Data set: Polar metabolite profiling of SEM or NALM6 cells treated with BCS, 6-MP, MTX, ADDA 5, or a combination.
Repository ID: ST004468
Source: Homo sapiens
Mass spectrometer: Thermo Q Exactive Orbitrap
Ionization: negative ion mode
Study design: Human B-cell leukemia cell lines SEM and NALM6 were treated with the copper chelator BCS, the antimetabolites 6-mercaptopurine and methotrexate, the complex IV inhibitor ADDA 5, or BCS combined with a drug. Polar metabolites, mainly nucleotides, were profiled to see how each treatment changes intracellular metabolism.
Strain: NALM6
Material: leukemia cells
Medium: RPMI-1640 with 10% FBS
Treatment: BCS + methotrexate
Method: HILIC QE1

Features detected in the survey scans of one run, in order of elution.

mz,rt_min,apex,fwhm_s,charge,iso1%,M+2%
136.041,15.13,8.2e5,64,1,8,-
322.981,15.13,6.5e5,10,1,12,10
293.176,15.13,4.1e5,10,-,-,-
103.004,15.19,7.8e5,94,-,-,-
129.019,15.27,1.8e6,8,-,-,-
88.004,15.30,9.4e5,94,-,-,-
111.009,15.32,9.3e5,41,-,-,-
99.009,15.32,9.2e5,61,-,-,-
111.009,15.41,7.6e5,8,-,-,-
88.004,15.52,8.6e5,23,-,-,-
363.978,15.87,3.2e6,3,1,18,4
389.476,15.87,1.1e6,3,2,34,-
251.016,15.87,6.7e5,31,1,8,-
779.959,15.93,5.9e5,26,-,-,-
335.017,16.09,1.8e6,14,-,-,-
88.988,16.09,1.6e6,21,-,-,-
111.009,16.09,8.2e5,15,1,7,-
251.016,16.09,7.6e5,9,-,-,-
232.925,16.09,4.4e5,8,-,-,-
295.886,16.09,3.7e5,3,-,-,-
254.016,16.09,3.4e5,3,-,-,-
117.019,16.39,8.7e5,87,-,-,-
111.009,16.39,8.4e5,13,1,6,-
88.988,16.42,1.8e6,26,-,-,-
89.025,16.42,9.6e5,36,-,-,-
99.009,16.42,9.5e5,38,1,5,-
87.009,16.42,6.2e5,89,-,-,-
194.906,16.58,2.2e6,12,-,-,-
335.017,16.58,2.1e6,16,1,15,9
127.004,16.58,1.3e6,30,-,-,-
425.972,16.58,1.2e6,6,1,14,5
401.960,16.58,9.6e5,7,1,18,8
137.036,16.58,6.9e5,108,-,-,-
154.948,16.58,6.2e5,26,-,-,-
410.961,16.58,5.1e5,14,-,-,-
272.884,16.58,4.5e5,6,-,-,-
307.990,16.58,4.4e5,13,-,-,-
134.895,16.58,4.0e5,16,-,-,-
382.966,16.58,4.0e5,10,-,-,-
158.976,16.58,3.5e5,18,-,-,-
313.932,16.58,3.5e5,6,-,-,-
228.993,16.58,3.5e5,7,1,19,-
408.999,16.58,3.2e5,6,1,9,-
88.988,16.72,1.9e6,10,-,-,-
251.016,16.78,6.5e5,7,1,5,-
268.977,16.78,3.3e5,5,-,-,-
268.977,16.88,3.2e5,5,1,14,-
106.996,16.89,1.6e6,115,-,-,-
272.884,16.89,3.7e5,5,-,-,-
73.017,16.91,4.3e5,16,-,-,-
99.009,17.00,8.0e5,20,-,-,-
363.978,17.10,5.7e5,12,-,-,-
87.009,17.16,5.0e5,25,-,-,-
172.958,17.19,1.5e6,23,-,-,-
154.948,17.19,6.1e5,38,-,-,-
73.017,17.19,3.7e5,7,-,-,-
106.996,17.21,1.5e6,7,-,-,-
134.895,17.21,4.9e5,20,-,-,-
199.008,17.21,4.3e5,21,-,-,-
194.906,17.24,2.7e6,20,-,-,-
272.884,17.24,6.6e5,9,-,-,-
410.961,17.24,4.9e5,9,1,20,-
195.906,17.24,4.3e5,20,-,-,-
232.925,17.24,3.8e5,20,-,-,-
313.932,17.24,3.7e5,10,-,-,-
382.966,17.24,3.3e5,10,1,18,-
251.016,17.41,6.3e5,8,1,8,-
